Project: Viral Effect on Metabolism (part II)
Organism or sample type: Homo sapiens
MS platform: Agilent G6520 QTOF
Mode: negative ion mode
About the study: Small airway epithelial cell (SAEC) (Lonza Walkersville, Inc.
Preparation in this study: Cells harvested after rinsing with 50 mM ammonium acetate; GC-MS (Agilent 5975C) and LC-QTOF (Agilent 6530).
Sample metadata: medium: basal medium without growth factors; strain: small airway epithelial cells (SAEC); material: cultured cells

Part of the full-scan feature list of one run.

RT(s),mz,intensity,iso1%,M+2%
1176,399.100,2.0e3,26,-
1176,490.536,1.9e3,-,-
1176,325.020,1.9e3,-,-
1176,344.032,1.5e3,-,-
1177,315.023,2.2e3,-,-
1177,381.084,1.7e3,-,-
1177,357.089,1.4e3,-,-
1177,558.064,1.4e3,-,-
1177,687.022,1.3e3,-,-
1178,254.697,2.1e3,-,-
1178,272.955,2.0e3,-,-
1178,346.055,2.0e3,-,-
1178,816.070,1.2e3,-,-
1178,924.238,1.2e3,79,-
1179,399.096,2.2e3,23,-
1179,800.070,2.0e3,-,-
1179,453.535,1.9e3,-,-
1179,208.935,1.4e3,-,-
1179,511.516,1.3e3,64,-
1180,549.971,2.4e3,-,-
1180,472.528,2.3e3,45,-
1180,423.032,2.1e3,72,-
1180,158.925,2.0e3,-,-
1180,234.697,1.2e3,-,-
1180,320.022,1.2e3,-,-
1181,379.537,1.5e3,-,-
1181,78.960,1.2e3,-,-
1181,448.023,1.1e3,-,-
1182,398.539,1.6e3,-,-
1182,762.092,1.6e3,-,-
1183,780.044,1.5e3,-,-
1184,173.078,1.3e3,-,-
1184,211.063,1.2e3,-,-
1184,337.899,1.1e3,-,-
1185,225.075,1.2e3,-,-
1186,287.222,1.6e3,-,-
1186,304.010,1.5e3,-,-
1186,210.995,1.1e3,-,-
1188,445.284,1.3e3,-,-
1188,334.146,1.3e3,-,-
